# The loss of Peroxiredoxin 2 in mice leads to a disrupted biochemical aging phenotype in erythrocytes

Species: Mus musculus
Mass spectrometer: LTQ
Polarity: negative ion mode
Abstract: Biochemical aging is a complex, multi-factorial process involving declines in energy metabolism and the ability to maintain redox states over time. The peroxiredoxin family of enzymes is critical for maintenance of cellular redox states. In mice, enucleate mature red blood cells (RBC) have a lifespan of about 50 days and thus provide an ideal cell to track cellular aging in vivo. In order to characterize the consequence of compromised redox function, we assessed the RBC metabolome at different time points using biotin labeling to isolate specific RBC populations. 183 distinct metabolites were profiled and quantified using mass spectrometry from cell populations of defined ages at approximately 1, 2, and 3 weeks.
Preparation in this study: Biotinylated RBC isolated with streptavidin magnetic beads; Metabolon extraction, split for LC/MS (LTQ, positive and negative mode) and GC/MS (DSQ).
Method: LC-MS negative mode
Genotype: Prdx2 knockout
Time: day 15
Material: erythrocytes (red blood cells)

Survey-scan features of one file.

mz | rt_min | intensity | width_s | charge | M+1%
501.3 | 4.34 | 1.1e3 | 8 | - | -
495.9 | 4.34 | 9.1e2 | 5 | 1 | 38
372.8 | 4.35 | 2.0e3 | 13 | - | -
460.6 | 4.35 | 1.4e3 | 5 | - | -
633.1 | 4.35 | 1.3e3 | 4 | - | -
322.9 | 4.35 | 1.0e3 | 2 | - | -
550.6 | 4.35 | 9.1e2 | 1 | - | -
341.2 | 4.36 | 1.4e3 | 16 | - | -
266.3 | 4.36 | 1.3e3 | 9 | - | -
226.2 | 4.36 | 1.2e3 | 9 | - | -
658.5 | 4.36 | 9.1e2 | 1 | - | -
439.6 | 4.36 | 2.1e3 | 2 | - | -
264.4 | 4.36 | 1.7e3 | 8 | - | -
488.0 | 4.36 | 1.1e3 | 2 | - | -
539.6 | 4.36 | 1.0e3 | 4 | - | -
270.7 | 4.37 | 5.6e3 | 3 | - | -
259.0 | 4.37 | 2.8e3 | 2 | - | -
332.6 | 4.37 | 1.6e3 | 12 | - | -
308.8 | 4.37 | 1.5e3 | 7 | - | -
427.7 | 4.37 | 9.2e2 | 4 | - | -
248.1 | 4.38 | 2.0e3 | 2 | - | -
428.6 | 4.38 | 1.2e3 | 7 | - | -
461.3 | 4.38 | 1.0e3 | 3 | - | -
308.2 | 4.38 | 9.5e2 | 5 | - | -
228.3 | 4.39 | 5.3e3 | 9 | - | -
534.3 | 4.39 | 2.7e3 | 2 | 1 | 32
618.2 | 4.39 | 2.6e3 | 4 | 1 | 61
376.7 | 4.39 | 1.5e3 | 5 | - | -
400.2 | 4.39 | 1.1e3 | 5 | - | -
549.8 | 4.39 | 1.0e3 | 7 | - | -
613.7 | 4.39 | 9.2e2 | 5 | - | -
370.2 | 4.39 | 1.8e3 | 6 | - | -
396.6 | 4.39 | 1.5e3 | 11 | - | -
385.9 | 4.39 | 1.4e3 | 6 | - | -
309.0 | 4.39 | 1.3e3 | 10 | - | -
436.7 | 4.39 | 1.3e3 | 5 | - | -
296.3 | 4.39 | 1.3e3 | 11 | - | -
526.4 | 4.39 | 1.2e3 | 3 | - | -
340.6 | 4.39 | 1.2e3 | 9 | - | -
585.9 | 4.39 | 1.2e3 | 5 | - | -
562.2 | 4.39 | 1.1e3 | 4 | - | -
625.2 | 4.39 | 1.1e3 | 4 | - | -
532.4 | 4.39 | 1.0e3 | 7 | - | -
565.1 | 4.39 | 9.5e2 | 6 | - | -
225.1 | 4.40 | 3.1e3 | 4 | - | -
641.2 | 4.40 | 1.5e3 | 3 | - | -
424.6 | 4.40 | 1.4e3 | 6 | 1 | 40
367.6 | 4.40 | 1.4e3 | 3 | - | -
623.2 | 4.40 | 1.2e3 | 5 | 1 | 55
431.4 | 4.40 | 1.2e3 | 3 | - | -
204.1 | 4.40 | 1.1e3 | 8 | - | -
342.2 | 4.40 | 9.4e2 | 5 | - | -
142.3 | 4.41 | 2.2e3 | 3 | - | -
432.6 | 4.41 | 1.5e3 | 4 | - | -
350.9 | 4.41 | 1.5e3 | 3 | - | -
308.5 | 4.41 | 1.0e3 | 2 | - | -
374.8 | 4.42 | 3.6e3 | 2 | - | -
400.9 | 4.42 | 2.7e3 | 31 | - | -
488.6 | 4.42 | 1.3e3 | 2 | - | -
568.6 | 4.42 | 1.1e3 | 4 | - | -
523.1 | 4.42 | 1.1e3 | 3 | - | -
412.5 | 4.42 | 1.1e3 | 4 | - | -
433.5 | 4.42 | 9.8e2 | 4 | - | -
302.3 | 4.42 | 9.5e2 | 2 | - | -
484.4 | 4.42 | 1.8e3 | 8 | - | -
315.3 | 4.42 | 1.3e3 | 3 | - | -
265.1 | 4.42 | 1.3e3 | 19 | - | -
517.7 | 4.42 | 1.1e3 | 7 | - | -
206.2 | 4.43 | 4.8e3 | 3 | - | -
251.9 | 4.43 | 2.0e3 | 3 | - | -
278.4 | 4.43 | 1.7e3 | 3 | - | -
434.5 | 4.43 | 1.2e3 | 6 | - | -
560.0 | 4.43 | 1.0e3 | 2 | - | -
447.5 | 4.43 | 1.0e3 | 3 | - | -
462.1 | 4.44 | 1.8e3 | 5 | - | -
365.3 | 4.44 | 1.3e3 | 5 | - | -
353.5 | 4.44 | 1.2e3 | 8 | - | -
490.7 | 4.44 | 1.1e3 | 11 | - | -
358.6 | 4.44 | 1.1e3 | 3 | - | -
543.9 | 4.44 | 1.0e3 | 4 | - | -
424.2 | 4.45 | 1.2e3 | 2 | - | -
384.7 | 4.45 | 1.2e3 | 4 | - | -
343.2 | 4.45 | 1.1e3 | 4 | - | -
325.2 | 4.45 | 1.1e3 | 9 | - | -
517.4 | 4.45 | 9.3e2 | 8 | - | -
440.0 | 4.46 | 2.7e3 | 3 | - | -
347.5 | 4.46 | 1.6e3 | 2 | - | -
348.2 | 4.46 | 1.4e3 | 2 | - | -
406.7 | 4.46 | 1.1e3 | 9 | - | -
581.2 | 4.46 | 9.6e2 | 3 | - | -
415.5 | 4.46 | 9.4e2 | 3 | - | -
257.2 | 4.46 | 3.2e3 | 5 | - | -
432.8 | 4.46 | 1.6e3 | 3 | - | -
367.7 | 4.46 | 1.5e3 | 6 | - | -
258.3 | 4.46 | 1.1e3 | 12 | - | -
468.8 | 4.46 | 1.0e3 | 6 | - | -
518.3 | 4.46 | 9.7e2 | 5 | - | -
626.2 | 4.46 | 9.6e2 | 2 | - | -
272.7 | 4.47 | 2.0e3 | 3 | - | -
262.3 | 4.47 | 1.8e3 | 3 | - | -
476.6 | 4.47 | 1.6e3 | 5 | - | -
575.7 | 4.47 | 1.5e3 | 3 | - | -
472.0 | 4.47 | 1.3e3 | 2 | - | -
402.7 | 4.47 | 1.1e3 | 4 | - | -
546.1 | 4.47 | 1.0e3 | 4 | - | -
366.9 | 4.47 | 9.9e2 | 2 | - | -
239.1 | 4.48 | 4.1e3 | 2 | - | -
144.4 | 4.48 | 4.0e3 | 7 | - | -
398.1 | 4.48 | 1.4e3 | 4 | - | -
399.3 | 4.48 | 1.3e3 | 5 | - | -
178.0 | 4.48 | 1.2e3 | 4 | - | -
482.7 | 4.48 | 1.1e3 | 5 | - | -
472.3 | 4.48 | 1.1e3 | 4 | - | -
240.1 | 4.49 | 1.3e3 | 3 | - | -
326.2 | 4.49 | 1.3e3 | 3 | - | -
426.5 | 4.49 | 9.6e2 | 4 | - | -
405.2 | 4.49 | 9.5e2 | 4 | - | -
278.2 | 4.49 | 1.3e3 | 3 | - | -
363.0 | 4.49 | 1.2e3 | 4 | - | -
480.2 | 4.49 | 9.8e2 | 7 | - | -
430.5 | 4.49 | 9.5e2 | 10 | - | -
250.3 | 4.50 | 2.6e3 | 4 | - | -
456.6 | 4.50 | 1.7e3 | 5 | - | -
424.6 | 4.50 | 1.3e3 | 4 | - | -
443.6 | 4.50 | 1.3e3 | 11 | - | -
454.4 | 4.50 | 1.2e3 | 15 | - | -
363.4 | 4.50 | 1.2e3 | 13 | - | -
303.4 | 4.50 | 1.2e3 | 12 | - | -
418.1 | 4.51 | 3.9e3 | 4 | - | -
345.4 | 4.51 | 2.1e3 | 5 | - | -
506.8 | 4.51 | 1.5e3 | 2 | - | -
500.7 | 4.51 | 1.5e3 | 2 | - | -
278.5 | 4.51 | 1.2e3 | 6 | - | -
527.8 | 4.51 | 1.1e3 | 4 | - | -
706.6 | 4.51 | 1.1e3 | 4 | - | -
447.1 | 4.51 | 1.0e3 | 5 | - | -
586.6 | 4.51 | 1.0e3 | 4 | - | -
585.3 | 4.51 | 1.0e3 | 3 | - | -
313.2 | 4.52 | 3.5e3 | 4 | - | -
347.8 | 4.52 | 1.2e3 | 5 | - | -
501.7 | 4.52 | 1.1e3 | 5 | - | -
464.7 | 4.52 | 9.6e2 | 10 | - | -
541.2 | 4.52 | 9.3e2 | 5 | - | -
433.7 | 4.52 | 9.3e2 | 4 | - | -
387.5 | 4.52 | 2.0e3 | 7 | - | -
686.7 | 4.52 | 1.1e3 | 3 | - | -
386.1 | 4.52 | 1.0e3 | 4 | - | -
492.4 | 4.52 | 1.0e3 | 4 | - | -
480.6 | 4.52 | 9.4e2 | 12 | - | -
336.7 | 4.52 | 9.2e2 | 7 | - | -
335.7 | 4.53 | 1.2e3 | 5 | - | -
455.7 | 4.53 | 1.2e3 | 5 | - | -
204.3 | 4.53 | 1.1e3 | 5 | - | -
397.3 | 4.53 | 1.1e3 | 5 | - | -
477.0 | 4.53 | 9.4e2 | 8 | - | -
329.7 | 4.54 | 2.9e3 | 1 | - | -
476.3 | 4.54 | 2.1e3 | 4 | - | -
524.7 | 4.54 | 1.6e3 | 5 | - | -
564.5 | 4.54 | 1.3e3 | 7 | - | -
252.6 | 4.54 | 1.2e3 | 6 | - | -
345.7 | 4.54 | 1.2e3 | 6 | - | -
461.7 | 4.54 | 1.2e3 | 2 | - | -
520.5 | 4.54 | 1.1e3 | 3 | - | -
579.0 | 4.54 | 1.1e3 | 4 | - | -
369.2 | 4.54 | 1.0e3 | 6 | - | -
528.3 | 4.54 | 1.0e3 | 10 | - | -
529.3 | 4.54 | 9.4e2 | 5 | - | -
435.8 | 4.54 | 9.2e2 | 5 | - | -
457.2 | 4.55 | 9.5e3 | 2 | 1 | 30
394.7 | 4.55 | 1.4e3 | 5 | - | -
638.4 | 4.55 | 1.0e3 | 4 | - | -
559.0 | 4.55 | 1.0e3 | 6 | - | -
344.3 | 4.55 | 9.1e2 | 4 | - | -
396.1 | 4.55 | 1.8e3 | 5 | - | -
340.9 | 4.55 | 1.4e3 | 5 | - | -
351.0 | 4.55 | 1.1e3 | 2 | - | -
324.7 | 4.55 | 1.0e3 | 5 | - | -
404.3 | 4.55 | 9.3e2 | 7 | - | -
413.4 | 4.55 | 9.1e2 | 11 | - | -
329.5 | 4.56 | 2.5e3 | 2 | - | -
429.4 | 4.56 | 1.5e3 | 5 | - | -
483.5 | 4.56 | 1.4e3 | 3 | - | -
514.5 | 4.56 | 1.2e3 | 4 | - | -
314.1 | 4.56 | 1.2e3 | 6 | - | -
296.2 | 4.56 | 1.2e3 | 4 | - | -
273.2 | 4.56 | 1.1e3 | 3 | - | -
408.8 | 4.56 | 1.1e3 | 5 | - | -
678.4 | 4.56 | 1.1e3 | 2 | - | -
503.4 | 4.56 | 9.7e2 | 2 | - | -
521.8 | 4.56 | 9.3e2 | 2 | - | -
609.1 | 4.56 | 9.2e2 | 4 | - | -
604.3 | 4.57 | 1.5e3 | 2 | 1 | 38
409.6 | 4.57 | 1.3e3 | 5 | - | -
507.1 | 4.57 | 1.3e3 | 5 | - | -
426.1 | 4.57 | 1.3e3 | 3 | - | -
398.9 | 4.57 | 1.2e3 | 5 | - | -
670.4 | 4.57 | 1.2e3 | 6 | - | -
658.8 | 4.57 | 1.1e3 | 4 | - | -
174.3 | 4.58 | 9.2e3 | 3 | - | -
345.3 | 4.58 | 1.6e3 | 5 | - | -
386.9 | 4.58 | 1.6e3 | 2 | - | -
407.7 | 4.58 | 1.5e3 | 7 | - | -
484.1 | 4.58 | 1.4e3 | 2 | - | -
258.8 | 4.58 | 1.4e3 | 5 | - | -
564.1 | 4.58 | 1.3e3 | 4 | - | -
705.0 | 4.58 | 1.2e3 | 5 | - | -
491.6 | 4.58 | 1.1e3 | 5 | - | -
518.1 | 4.58 | 1.1e3 | 6 | - | -
448.5 | 4.58 | 1.1e3 | 5 | - | -
325.8 | 4.58 | 1.1e3 | 7 | - | -
446.5 | 4.58 | 1.0e3 | 13 | - | -
501.7 | 4.58 | 9.6e2 | 2 | - | -
423.6 | 4.58 | 9.5e2 | 5 | - | -
418.0 | 4.58 | 4.1e3 | 6 | - | -
285.3 | 4.58 | 2.4e3 | 4 | - | -
586.0 | 4.58 | 1.6e3 | 2 | - | -
606.1 | 4.58 | 1.0e3 | 2 | - | -
387.9 | 4.58 | 9.7e2 | 10 | - | -
382.6 | 4.58 | 9.4e2 | 4 | - | -
228.3 | 4.59 | 4.3e3 | 6 | - | -
523.8 | 4.59 | 2.6e3 | 5 | - | -
578.0 | 4.59 | 1.9e3 | 7 | - | -
502.5 | 4.59 | 1.8e3 | 7 | - | -
546.3 | 4.59 | 1.6e3 | 7 | - | -
327.2 | 4.59 | 1.4e3 | 9 | - | -
506.7 | 4.59 | 1.2e3 | 6 | 1 | 52
371.3 | 4.59 | 9.6e2 | 6 | - | -
449.8 | 4.59 | 9.1e2 | 8 | - | -
239.1 | 4.60 | 2.9e3 | 4 | - | -
315.5 | 4.60 | 1.9e3 | 3 | - | -
447.9 | 4.60 | 1.3e3 | 3 | - | -
623.5 | 4.60 | 1.1e3 | 9 | - | -
431.3 | 4.60 | 1.0e3 | 5 | - | -
453.6 | 4.60 | 9.8e2 | 1 | - | -
424.3 | 4.61 | 1.1e3 | 5 | - | -
361.5 | 4.61 | 9.3e2 | 6 | - | -
396.3 | 4.62 | 2.0e3 | 6 | - | -
263.1 | 4.62 | 1.6e3 | 3 | - | -
673.1 | 4.62 | 1.3e3 | 3 | - | -
348.4 | 4.62 | 1.1e3 | 6 | - | -
578.4 | 4.62 | 1.0e3 | 3 | - | -
591.6 | 4.62 | 9.3e2 | 5 | - | -
262.2 | 4.62 | 2.6e3 | 2 | - | -
271.2 | 4.62 | 2.4e3 | 5 | - | -
308.7 | 4.62 | 1.7e3 | 5 | - | -
326.2 | 4.62 | 1.4e3 | 8 | - | -
398.1 | 4.62 | 1.2e3 | 4 | - | -
303.6 | 4.62 | 1.2e3 | 2 | - | -
302.7 | 4.62 | 1.2e3 | 11 | - | -
426.3 | 4.62 | 1.1e3 | 1 | - | -
508.6 | 4.62 | 9.4e2 | 10 | - | -
522.2 | 4.62 | 9.4e2 | 3 | - | -
484.7 | 4.63 | 1.8e3 | 4 | - | -
378.8 | 4.63 | 1.8e3 | 13 | - | -
502.0 | 4.63 | 1.7e3 | 3 | - | -
456.4 | 4.63 | 1.4e3 | 1 | - | -
452.3 | 4.63 | 1.2e3 | 6 | - | -
471.9 | 4.63 | 1.1e3 | 5 | - | -
634.1 | 4.63 | 9.1e2 | 4 | 1 | 50
494.7 | 4.63 | 9.1e2 | 3 | - | -
632.1 | 4.64 | 2.8e3 | 4 | - | -
416.4 | 4.64 | 1.5e3 | 8 | - | -
859.1 | 4.64 | 1.4e3 | 2 | - | -
624.2 | 4.64 | 1.3e3 | 3 | - | -
272.3 | 4.64 | 1.2e3 | 11 | - | -
528.6 | 4.64 | 1.1e3 | 7 | - | -
419.6 | 4.64 | 1.0e3 | 5 | - | -
441.8 | 4.64 | 9.9e2 | 7 | - | -
512.3 | 4.64 | 9.9e2 | 5 | - | -
618.7 | 4.64 | 9.4e2 | 6 | 1 | 63
425.6 | 4.64 | 9.3e2 | 5 | - | -
328.6 | 4.65 | 2.9e3 | 13 | - | -
246.2 | 4.65 | 1.8e3 | 6 | - | -
546.0 | 4.65 | 1.5e3 | 3 | - | -
473.4 | 4.65 | 1.4e3 | 4 | - | -
504.7 | 4.65 | 1.4e3 | 3 | - | -
499.6 | 4.65 | 1.3e3 | 2 | - | -
405.5 | 4.65 | 1.1e3 | 4 | - | -
474.9 | 4.65 | 1.1e3 | 4 | - | -
470.0 | 4.65 | 1.0e3 | 4 | - | -
386.3 | 4.65 | 9.8e2 | 4 | - | -
156.2 | 4.65 | 1.6e3 | 7 | - | -
461.3 | 4.65 | 1.4e3 | 6 | - | -
450.4 | 4.65 | 1.3e3 | 4 | - | -
323.4 | 4.65 | 1.2e3 | 5 | - | -
588.5 | 4.65 | 1.2e3 | 5 | 1 | 53
576.5 | 4.65 | 1.1e3 | 3 | - | -
308.3 | 4.65 | 1.0e3 | 4 | - | -
226.4 | 4.65 | 1.0e3 | 5 | - | -
732.6 | 4.65 | 9.1e2 | 3 | - | -
376.9 | 4.66 | 7.1e3 | 2 | 1 | 32
587.8 | 4.66 | 2.8e3 | 4 | 1 | 38
376.2 | 4.66 | 2.1e3 | 5 | - | -
339.1 | 4.66 | 1.8e3 | 3 | - | -
326.8 | 4.66 | 1.8e3 | 5 | - | -
460.4 | 4.66 | 1.5e3 | 5 | - | -
608.7 | 4.66 | 1.4e3 | 6 | - | -
458.9 | 4.66 | 1.2e3 | 9 | - | -
481.1 | 4.66 | 1.2e3 | 3 | - | -
442.8 | 4.66 | 1.1e3 | 6 | - | -
387.1 | 4.66 | 1.1e3 | 1 | - | -
338.3 | 4.66 | 1.1e3 | 5 | - | -
714.3 | 4.66 | 1.0e3 | 3 | - | -
728.6 | 4.66 | 1.0e3 | 3 | - | -
335.9 | 4.66 | 9.1e2 | 5 | - | -
266.4 | 4.67 | 7.5e3 | 3 | 1 | 29
270.3 | 4.67 | 1.9e3 | 5 | - | -
356.1 | 4.67 | 1.8e3 | 15 | - | -
419.2 | 4.67 | 1.6e3 | 5 | - | -
482.0 | 4.67 | 1.3e3 | 6 | - | -
345.0 | 4.67 | 1.2e3 | 4 | - | -
525.8 | 4.67 | 1.1e3 | 2 | - | -
560.7 | 4.67 | 1.1e3 | 4 | - | -
521.9 | 4.67 | 1.0e3 | 2 | - | -
388.9 | 4.67 | 9.7e2 | 7 | - | -
228.3 | 4.68 | 5.0e3 | 4 | - | -
265.3 | 4.68 | 3.6e3 | 4 | - | -
272.8 | 4.68 | 2.4e3 | 25 | - | -
368.7 | 4.68 | 9.9e2 | 10 | - | -
574.0 | 4.68 | 9.8e2 | 4 | - | -
492.2 | 4.68 | 9.5e2 | 4 | - | -
459.4 | 4.68 | 9.1e2 | 8 | - | -
372.8 | 4.68 | 2.0e3 | 8 | - | -
355.1 | 4.68 | 1.7e3 | 3 | - | -
282.3 | 4.68 | 1.7e3 | 9 | - | -
671.1 | 4.68 | 1.3e3 | 1 | - | -
513.9 | 4.68 | 1.2e3 | 5 | - | -
259.1 | 4.68 | 1.1e3 | 13 | - | -
362.5 | 4.68 | 1.1e3 | 7 | - | -
288.9 | 4.69 | 5.3e3 | 2 | 1 | 16
392.7 | 4.69 | 1.9e3 | 10 | - | -
508.9 | 4.69 | 1.6e3 | 5 | 1 | 54
406.9 | 4.69 | 1.4e3 | 2 | - | -
436.5 | 4.69 | 1.3e3 | 5 | - | -
430.6 | 4.69 | 1.1e3 | 8 | - | -
629.2 | 4.69 | 1.1e3 | 2 | - | -
402.8 | 4.69 | 1.1e3 | 4 | - | -
673.6 | 4.69 | 1.0e3 | 5 | - | -
346.1 | 4.69 | 9.7e2 | 4 | - | -
368.2 | 4.69 | 9.3e2 | 4 | - | -
534.6 | 4.69 | 9.1e2 | 4 | - | -
418.4 | 4.70 | 4.4e3 | 9 | - | -
324.8 | 4.70 | 1.6e3 | 3 | - | -
501.7 | 4.70 | 1.3e3 | 3 | - | -
454.8 | 4.70 | 1.3e3 | 6 | - | -
456.8 | 4.70 | 1.3e3 | 1 | - | -
498.1 | 4.70 | 1.2e3 | 4 | - | -
416.1 | 4.70 | 1.1e3 | 4 | - | -
560.4 | 4.70 | 1.0e3 | 3 | - | -
672.2 | 4.70 | 1.0e3 | 7 | - | -
539.8 | 4.70 | 9.6e2 | 10 | - | -
325.9 | 4.71 | 1.2e3 | 2 | - | -
466.2 | 4.71 | 1.2e3 | 7 | - | -
479.2 | 4.71 | 1.2e3 | 5 | - | -
462.1 | 4.71 | 1.0e3 | 4 | - | -
552.9 | 4.71 | 9.9e2 | 2 | - | -
625.6 | 4.71 | 9.8e2 | 4 | - | -
557.9 | 4.71 | 9.3e2 | 4 | - | -
524.1 | 4.71 | 5.1e3 | 4 | 1 | 26
414.1 | 4.71 | 1.3e3 | 3 | - | -
363.2 | 4.71 | 1.2e3 | 2 | - | -
353.4 | 4.71 | 1.1e3 | 10 | - | -
644.7 | 4.71 | 1.1e3 | 4 | - | -
371.7 | 4.71 | 1.1e3 | 3 | - | -
236.2 | 4.71 | 9.8e2 | 8 | - | -
442.1 | 4.71 | 9.5e2 | 3 | 1 | 44
395.8 | 4.72 | 2.5e3 | 5 | - | -
504.3 | 4.72 | 2.0e3 | 3 | 1 | 44
596.1 | 4.72 | 1.6e3 | 3 | - | -
397.0 | 4.72 | 1.3e3 | 7 | - | -
381.2 | 4.72 | 1.1e3 | 2 | - | -
477.2 | 4.72 | 1.1e3 | 3 | - | -
493.7 | 4.72 | 1.0e3 | 6 | - | -
449.2 | 4.72 | 9.3e2 | 7 | - | -
330.5 | 4.73 | 3.2e3 | 27 | - | -
502.4 | 4.73 | 2.9e3 | 7 | - | -
433.2 | 4.73 | 1.9e3 | 2 | - | -
542.2 | 4.73 | 1.7e3 | 5 | - | -
367.6 | 4.73 | 1.7e3 | 7 | - | -
374.8 | 4.73 | 1.6e3 | 7 | - | -
650.5 | 4.73 | 1.1e3 | 4 | - | -
499.0 | 4.73 | 1.1e3 | 5 | - | -
667.4 | 4.73 | 1.1e3 | 5 | 1 | 58
595.4 | 4.73 | 9.5e2 | 3 | - | -
658.4 | 4.73 | 9.2e2 | 4 | - | -
393.0 | 4.74 | 1.3e3 | 3 | - | -
432.9 | 4.74 | 1.3e3 | 5 | - | -
357.5 | 4.74 | 1.2e3 | 4 | - | -
453.0 | 4.74 | 1.2e3 | 8 | - | -
409.5 | 4.74 | 1.1e3 | 5 | - | -
427.1 | 4.74 | 1.1e3 | 3 | - | -
516.5 | 4.74 | 9.5e2 | 5 | - | -
497.5 | 4.74 | 9.4e2 | 3 | - | -
340.2 | 4.74 | 9.4e2 | 10 | - | -
222.5 | 4.74 | 1.8e3 | 3 | - | -
478.5 | 4.74 | 1.7e3 | 5 | - | -
373.4 | 4.74 | 1.4e3 | 5 | - | -
604.2 | 4.74 | 1.2e3 | 4 | - | -
336.4 | 4.74 | 9.6e2 | 3 | - | -
398.6 | 4.75 | 1.9e3 | 8 | - | -
